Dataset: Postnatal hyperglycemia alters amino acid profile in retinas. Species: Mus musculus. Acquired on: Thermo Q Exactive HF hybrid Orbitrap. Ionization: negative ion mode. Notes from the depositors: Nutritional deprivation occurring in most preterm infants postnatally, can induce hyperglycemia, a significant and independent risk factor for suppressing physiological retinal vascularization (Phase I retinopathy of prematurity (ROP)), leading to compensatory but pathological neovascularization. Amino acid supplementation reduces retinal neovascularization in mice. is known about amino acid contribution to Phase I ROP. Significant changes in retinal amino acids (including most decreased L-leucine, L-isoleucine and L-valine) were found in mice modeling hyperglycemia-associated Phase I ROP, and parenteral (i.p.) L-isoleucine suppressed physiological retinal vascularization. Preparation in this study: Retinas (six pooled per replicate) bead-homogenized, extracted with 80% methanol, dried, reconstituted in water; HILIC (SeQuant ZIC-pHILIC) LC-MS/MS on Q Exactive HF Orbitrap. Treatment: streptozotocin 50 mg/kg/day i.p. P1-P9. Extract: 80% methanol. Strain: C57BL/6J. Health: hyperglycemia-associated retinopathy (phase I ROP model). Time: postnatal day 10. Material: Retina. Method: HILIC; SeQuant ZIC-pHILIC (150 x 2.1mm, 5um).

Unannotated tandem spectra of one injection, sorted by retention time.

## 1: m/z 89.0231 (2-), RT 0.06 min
{"peakList": [[89.0232, 100], [71.0128, 3], [69.2004, 3], [68.8594, 2], [67.1572, 2], [63.2751, 3], [59.0126, 20], [57.3670, 2], [55.4239, 2]]}

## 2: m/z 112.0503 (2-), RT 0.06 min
{"peakList": [[124.9884, 1], [112.0504, 100], [110.0346, 1], [89.8879, 1], [69.8351, 1], [69.0079, 1], [68.0003, 1], [62.6546, 1], [59.2560, 1], [56.5677, 1], [51.3072, 1]]}

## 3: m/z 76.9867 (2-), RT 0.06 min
{"peakList": [[76.9868, 4], [59.9840, 100]]}

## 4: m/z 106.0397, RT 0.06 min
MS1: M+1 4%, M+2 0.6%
{"peakList": [[106.0398, 100], [100.5181, 3], [65.0133, 17], [64.0180, 14]]}

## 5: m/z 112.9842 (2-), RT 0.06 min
{"peakList": [[131.6615, 2], [112.9844, 9], [89.2998, 2], [71.7036, 3], [68.9945, 100]]}

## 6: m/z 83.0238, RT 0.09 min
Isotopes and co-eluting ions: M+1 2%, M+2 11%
{"peakList": [[83.0238, 100], [69.7687, 3], [59.7071, 3]]}

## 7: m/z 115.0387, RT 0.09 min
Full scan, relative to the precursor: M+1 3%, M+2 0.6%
{"peakList": [[115.0391, 31], [73.0396, 13], [71.0489, 100], [53.0797, 8]]}

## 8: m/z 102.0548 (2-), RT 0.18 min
{"peakList": [[102.0549, 100], [88.3842, 12], [84.0445, 13], [77.5458, 9], [73.0284, 8], [70.1717, 9], [62.6595, 11]]}

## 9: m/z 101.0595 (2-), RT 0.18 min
{"peakList": [[110.9056, 5], [109.4046, 6], [101.0596, 100], [90.2804, 5], [83.0813, 6], [68.0406, 5], [53.3691, 6]]}

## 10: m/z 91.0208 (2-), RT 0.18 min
{"peakList": [[93.0001, 46], [91.0210, 12], [75.9609, 5], [74.9895, 100], [59.9660, 13], [59.0127, 7], [52.7208, 2]]}

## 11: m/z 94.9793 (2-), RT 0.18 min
{"peakList": [[94.9794, 33], [76.9688, 100]]}

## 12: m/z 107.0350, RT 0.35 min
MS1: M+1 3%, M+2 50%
{"peakList": [[107.0351, 62], [104.0362, 3], [95.9189, 2], [75.0186, 2], [66.0083, 13], [65.0132, 100], [64.9242, 2], [64.0056, 4]]}

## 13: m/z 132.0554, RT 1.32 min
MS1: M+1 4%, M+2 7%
{"peakList": [[132.0555, 55], [94.1165, 18], [91.0290, 100], [67.0288, 55], [65.9934, 18], [62.9199, 17]]}

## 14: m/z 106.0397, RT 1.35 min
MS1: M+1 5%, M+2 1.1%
{"peakList": [[106.0398, 100], [72.6074, 1], [65.0132, 20], [64.0179, 19]]}

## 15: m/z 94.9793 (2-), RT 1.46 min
{"peakList": [[94.9794, 28], [76.9688, 100]]}

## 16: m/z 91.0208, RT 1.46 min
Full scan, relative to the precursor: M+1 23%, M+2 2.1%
{"peakList": [[91.0208, 9], [75.9609, 7], [74.9896, 100], [59.9661, 15], [59.0131, 2], [50.0023, 12]]}

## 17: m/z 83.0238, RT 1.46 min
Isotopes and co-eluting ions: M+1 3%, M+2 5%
{"peakList": [[83.0238, 100], [56.8349, 5], [56.5865, 6], [56.5673, 6]]}

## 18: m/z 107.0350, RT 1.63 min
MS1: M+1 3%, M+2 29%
{"peakList": [[107.0352, 68], [66.0085, 9], [65.0132, 100], [64.0053, 2]]}

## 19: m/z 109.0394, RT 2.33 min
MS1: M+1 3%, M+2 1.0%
{"peakList": [[109.0394, 45], [88.3852, 15], [83.3034, 16], [80.9586, 16], [78.3801, 13], [67.0289, 100]]}

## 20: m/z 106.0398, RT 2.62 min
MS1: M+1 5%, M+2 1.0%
{"peakList": [[106.0398, 100], [76.0708, 1], [65.0132, 24], [64.0180, 20]]}

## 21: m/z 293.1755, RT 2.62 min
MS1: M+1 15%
{"peakList": [[293.1763, 36], [249.1858, 3], [236.1051, 100], [221.1540, 77], [220.1464, 26], [205.1224, 15], [193.1589, 7], [192.1145, 3], [177.0908, 6], [164.0838, 3], [148.0520, 11], [71.0127, 7]]}

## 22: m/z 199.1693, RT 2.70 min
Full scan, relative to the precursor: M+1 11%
{"peakList": [[199.1695, 100], [136.1308, 1], [110.6687, 1], [107.3811, 1]]}

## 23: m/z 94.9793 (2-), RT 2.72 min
{"peakList": [[94.9794, 26], [76.9688, 100]]}

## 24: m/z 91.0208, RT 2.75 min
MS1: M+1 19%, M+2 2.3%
{"peakList": [[91.0208, 9], [75.9609, 4], [74.9895, 100], [59.9661, 16], [50.0024, 7]]}

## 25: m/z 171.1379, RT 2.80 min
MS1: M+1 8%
{"peakList": [[171.1381, 100], [130.8535, 1], [88.1196, 1], [63.0604, 2]]}

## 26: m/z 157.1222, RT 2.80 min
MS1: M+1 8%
{"peakList": [[157.1223, 100], [130.0401, 3], [90.0014, 2], [79.0434, 2]]}

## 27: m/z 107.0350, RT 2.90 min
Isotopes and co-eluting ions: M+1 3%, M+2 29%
{"peakList": [[107.0351, 72], [66.0085, 9], [65.0132, 100], [64.0054, 2]]}

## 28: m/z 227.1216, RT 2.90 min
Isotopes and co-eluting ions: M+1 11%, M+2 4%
{"peakList": [[227.1219, 100], [215.1152, 4], [215.0890, 3], [188.8291, 1], [156.8117, 1], [121.0284, 2], [93.0334, 3], [86.0599, 45], [68.0495, 2], [57.9745, 2]]}

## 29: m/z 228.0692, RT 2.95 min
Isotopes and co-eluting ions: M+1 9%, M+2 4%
{"peakList": [[228.0695, 100], [215.0831, 2], [120.0810, 2], [106.9796, 5], [94.9799, 1], [86.0600, 1], [80.9639, 3], [79.9561, 39]]}

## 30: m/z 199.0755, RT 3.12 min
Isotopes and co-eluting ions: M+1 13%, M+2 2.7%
{"peakList": [[199.0757, 100], [197.0600, 2], [164.0565, 1], [157.1269, 2], [123.0443, 1], [93.0334, 55]]}

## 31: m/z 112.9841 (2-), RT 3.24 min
{"peakList": [[112.9844, 3], [68.9945, 100]]}

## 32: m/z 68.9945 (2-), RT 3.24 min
{"peakList": [[68.9945, 100]]}

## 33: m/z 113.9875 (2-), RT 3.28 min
{"peakList": [[113.9876, 6], [69.9978, 93], [68.9945, 100]]}

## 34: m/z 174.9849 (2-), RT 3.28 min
{"peakList": [[187.0031, 10], [140.1355, 10], [133.8836, 10], [112.9844, 100], [68.9945, 90], [65.0132, 12], [59.8407, 10]]}

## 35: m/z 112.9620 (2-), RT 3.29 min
{"peakList": [[68.9945, 100]]}

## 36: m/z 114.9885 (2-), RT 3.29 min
{"peakList": [[114.9891, 3], [69.9978, 3], [68.9945, 100]]}

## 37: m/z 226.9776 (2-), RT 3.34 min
{"peakList": [[217.4241, 5], [112.9844, 100], [68.9945, 62]]}

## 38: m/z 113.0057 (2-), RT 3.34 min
{"peakList": [[68.9945, 100]]}

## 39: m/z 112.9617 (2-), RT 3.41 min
{"peakList": [[68.9945, 100]]}

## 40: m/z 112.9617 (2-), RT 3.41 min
{"peakList": [[68.9945, 100]]}

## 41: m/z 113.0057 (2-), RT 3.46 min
{"peakList": [[68.9945, 100]]}

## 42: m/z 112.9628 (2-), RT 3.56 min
{"peakList": [[68.9945, 100]]}

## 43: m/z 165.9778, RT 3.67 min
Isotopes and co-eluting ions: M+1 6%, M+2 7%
{"peakList": [[165.9780, 100], [148.0478, 1], [134.0058, 20], [102.0337, 2], [79.9561, 13], [63.9433, 1], [57.9744, 15]]}

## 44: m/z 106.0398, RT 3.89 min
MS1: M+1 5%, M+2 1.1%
{"peakList": [[106.0398, 100], [93.4627, 1], [65.0133, 19], [64.0180, 16], [52.6075, 1]]}

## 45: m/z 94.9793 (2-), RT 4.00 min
{"peakList": [[94.9794, 30], [76.9688, 100]]}

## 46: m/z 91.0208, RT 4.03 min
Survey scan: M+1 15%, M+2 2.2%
{"peakList": [[91.0207, 6], [75.9610, 5], [74.9895, 100], [69.0262, 3], [62.8863, 3], [59.9660, 14]]}

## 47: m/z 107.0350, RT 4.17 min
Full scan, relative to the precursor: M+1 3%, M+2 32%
{"peakList": [[107.0351, 56], [66.0085, 7], [65.0133, 100], [64.0054, 4]]}

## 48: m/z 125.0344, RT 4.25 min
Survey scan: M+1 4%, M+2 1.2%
{"peakList": [[125.0347, 100], [115.4470, 22], [100.5645, 17]]}

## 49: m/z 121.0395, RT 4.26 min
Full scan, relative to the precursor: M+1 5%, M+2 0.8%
{"peakList": [[121.0391, 83], [113.3487, 88], [112.9004, 72], [73.3740, 81], [70.8681, 82], [69.8382, 76], [62.6566, 85], [54.4644, 100]]}

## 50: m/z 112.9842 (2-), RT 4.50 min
{"peakList": [[112.9844, 3], [68.9945, 100]]}

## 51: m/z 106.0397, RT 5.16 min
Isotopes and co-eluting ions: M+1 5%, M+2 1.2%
{"peakList": [[106.0398, 100], [65.0133, 22], [64.0180, 20], [54.0393, 1]]}

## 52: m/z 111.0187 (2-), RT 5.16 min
{"peakList": [[111.0188, 100], [64.3002, 11]]}

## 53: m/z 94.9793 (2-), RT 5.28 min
{"peakList": [[94.9794, 28], [76.9688, 100]]}

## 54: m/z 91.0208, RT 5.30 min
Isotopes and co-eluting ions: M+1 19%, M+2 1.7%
{"peakList": [[91.0211, 10], [75.9610, 4], [74.9895, 100], [59.9661, 13], [50.0025, 10]]}

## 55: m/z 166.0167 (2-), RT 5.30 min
{"peakList": [[166.0169, 100], [80.9638, 3], [79.9561, 58]]}

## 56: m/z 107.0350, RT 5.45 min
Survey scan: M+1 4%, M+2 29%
{"peakList": [[107.0351, 90], [90.0790, 4], [74.9691, 4], [66.0083, 8], [65.0132, 100]]}

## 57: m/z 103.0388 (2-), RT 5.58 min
{"peakList": [[115.4417, 7], [103.0388, 69], [69.8651, 6], [66.6122, 6], [57.0333, 100]]}

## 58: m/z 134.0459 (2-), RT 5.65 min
{"peakList": [[134.0460, 100], [111.4034, 1], [107.0350, 27], [104.4703, 1], [102.6664, 1], [92.0242, 7], [65.0133, 3], [62.7328, 1], [60.4585, 1], [60.4402, 1], [60.0643, 1], [59.0802, 1]]}

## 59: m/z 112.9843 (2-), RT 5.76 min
{"peakList": [[112.9848, 3], [77.4321, 2], [68.9945, 100], [63.6670, 2], [57.5442, 2], [53.1026, 2]]}

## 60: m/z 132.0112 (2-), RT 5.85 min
{"peakList": [[132.0117, 56], [112.6997, 47], [108.9533, 51], [104.0754, 46], [91.0289, 74], [79.6990, 46], [77.3248, 46], [67.0289, 100], [50.2007, 43]]}

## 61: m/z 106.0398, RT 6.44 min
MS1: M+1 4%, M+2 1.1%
{"peakList": [[106.0398, 100], [78.2941, 7], [66.7542, 6], [65.0133, 30], [64.0180, 17], [54.8143, 5]]}

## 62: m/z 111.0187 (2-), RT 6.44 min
{"peakList": [[125.7277, 6], [125.3227, 5], [111.0188, 100], [100.6085, 6], [96.3481, 7], [90.9338, 6], [82.6237, 6], [54.9815, 5]]}

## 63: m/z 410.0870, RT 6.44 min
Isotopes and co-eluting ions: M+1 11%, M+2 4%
{"peakList": [[212.1272, 14], [212.1010, 8], [166.0169, 100], [106.9797, 7], [80.9638, 4], [79.9562, 28]]}

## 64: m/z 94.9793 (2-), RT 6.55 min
{"peakList": [[94.9794, 26], [76.9688, 100]]}

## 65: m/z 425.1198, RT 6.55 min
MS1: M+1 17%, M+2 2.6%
{"peakList": [[425.1205, 3], [211.9928, 7], [211.9671, 6], [181.0497, 100], [163.0388, 6], [135.0439, 8], [134.0367, 3], [119.0491, 3], [72.9919, 3]]}

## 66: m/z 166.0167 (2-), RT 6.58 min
{"peakList": [[166.0168, 100], [124.0062, 4], [106.9796, 9], [102.0547, 2], [100.0393, 2], [80.9640, 5], [79.9561, 51]]}

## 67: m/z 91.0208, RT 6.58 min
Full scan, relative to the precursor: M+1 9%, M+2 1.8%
{"peakList": [[91.0210, 7], [75.9611, 5], [74.9895, 100], [67.0689, 3], [65.0265, 2], [59.9661, 18], [50.0025, 3]]}

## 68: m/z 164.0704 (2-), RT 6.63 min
{"peakList": [[166.9122, 2], [164.0706, 67], [147.0441, 100], [114.3432, 2], [72.0079, 25]]}

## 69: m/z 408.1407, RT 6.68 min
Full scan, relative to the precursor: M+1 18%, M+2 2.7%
{"peakList": [[408.1425, 3], [243.0620, 100], [226.2605, 2], [200.0557, 14], [186.9965, 3], [164.0706, 45], [164.0343, 6], [152.0347, 5], [147.0445, 4], [111.0190, 4], [110.0236, 9], [82.0286, 3], [72.0079, 4], [66.0337, 2]]}

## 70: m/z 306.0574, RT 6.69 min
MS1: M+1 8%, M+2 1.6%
{"peakList": [[213.4253, 7], [213.3996, 10], [61.9871, 100]]}

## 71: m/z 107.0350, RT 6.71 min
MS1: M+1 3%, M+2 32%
{"peakList": [[107.0352, 56], [97.1040, 6], [66.0088, 11], [65.0133, 100]]}

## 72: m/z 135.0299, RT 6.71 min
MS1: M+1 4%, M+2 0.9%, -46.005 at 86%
{"peakList": [[135.0301, 92], [92.0242, 100], [66.0085, 4], [65.0133, 20]]}

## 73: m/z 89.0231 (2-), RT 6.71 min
{"peakList": [[107.4608, 7], [89.0232, 100], [56.1016, 6]]}

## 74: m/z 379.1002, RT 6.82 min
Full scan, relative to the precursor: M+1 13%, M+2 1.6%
{"peakList": [[243.0618, 5], [217.1103, 3], [135.0301, 100], [92.0242, 23], [65.0133, 4]]}

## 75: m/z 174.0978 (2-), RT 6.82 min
{"peakList": [[174.0980, 80], [156.0744, 100], [133.8855, 3], [75.0116, 30], [69.0607, 2], [62.9049, 2], [57.7461, 2], [56.1715, 2]]}

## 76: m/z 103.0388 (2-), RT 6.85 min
{"peakList": [[103.0391, 10], [88.1409, 3], [80.5446, 4], [68.4026, 4], [60.4257, 4], [59.0126, 100], [58.4045, 4], [54.3576, 4], [53.5120, 3]]}

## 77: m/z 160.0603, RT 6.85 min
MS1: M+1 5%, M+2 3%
{"peakList": [[160.0610, 10], [116.0342, 34], [98.0235, 23], [74.0235, 100], [72.0444, 4], [70.0285, 16]]}

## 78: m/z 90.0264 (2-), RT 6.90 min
{"peakList": [[90.0265, 100], [76.1018, 4], [74.3139, 4], [63.0757, 4], [63.0057, 5], [60.4585, 4], [50.6737, 4]]}

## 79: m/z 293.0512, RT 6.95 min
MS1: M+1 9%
{"peakList": [[293.0511, 4], [135.0301, 100], [92.0242, 26], [65.0134, 4]]}

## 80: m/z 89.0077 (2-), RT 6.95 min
{"peakList": [[87.0077, 48], [86.6739, 18], [75.9762, 21], [71.0125, 100]]}

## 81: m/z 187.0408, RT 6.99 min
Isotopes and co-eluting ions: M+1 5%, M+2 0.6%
{"peakList": [[187.0410, 100], [115.0196, 39], [71.0125, 2]]}

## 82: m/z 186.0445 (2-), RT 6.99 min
{"peakList": [[186.0448, 100], [184.0442, 1], [157.7812, 1], [121.0515, 3], [114.0232, 37], [111.2688, 1], [91.4686, 1], [90.8485, 1], [71.0124, 1], [52.9178, 1]]}

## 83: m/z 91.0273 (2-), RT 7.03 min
{"peakList": [[95.2787, 3], [93.0001, 51], [91.0278, 27], [84.6239, 3], [78.0156, 3], [75.9610, 4], [74.9895, 100], [69.8108, 3], [65.3274, 3], [59.9660, 16], [59.0126, 24]]}

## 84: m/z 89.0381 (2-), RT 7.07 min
{"peakList": [[96.7340, 23], [87.0075, 57], [71.5666, 21], [71.0126, 100], [56.3385, 23]]}

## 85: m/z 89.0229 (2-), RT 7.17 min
{"peakList": [[89.0231, 100], [87.0076, 4], [71.0125, 4], [69.8592, 1], [62.8750, 1], [61.9903, 1], [55.7008, 1]]}

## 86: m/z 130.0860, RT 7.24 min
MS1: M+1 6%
{"peakList": [[130.0862, 100], [102.5284, 3], [86.3359, 3], [70.6795, 3], [62.6557, 3], [59.8594, 3], [56.8879, 3]]}

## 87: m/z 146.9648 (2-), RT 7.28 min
{"peakList": [[140.7090, 4], [127.5249, 3], [119.7926, 3], [106.1602, 2], [92.5268, 2], [66.1773, 2], [65.6226, 3], [61.9871, 100], [53.0756, 3]]}

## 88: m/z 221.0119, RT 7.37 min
{"peakList": [[214.1404, 100], [162.9479, 13], [157.1279, 10], [133.8870, 9], [101.0043, 9]]}

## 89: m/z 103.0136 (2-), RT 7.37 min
{"peakList": [[75.6413, 18], [73.0283, 78], [59.0238, 100], [59.0125, 27], [50.3727, 17]]}

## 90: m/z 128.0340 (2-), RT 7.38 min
{"peakList": [[140.0875, 7], [128.0341, 100], [116.4144, 7], [81.6512, 7], [56.5685, 7], [55.7098, 7], [52.8190, 7]]}

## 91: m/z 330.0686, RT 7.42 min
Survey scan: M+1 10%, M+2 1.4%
{"peakList": [[216.0941, 5], [61.9871, 100]]}
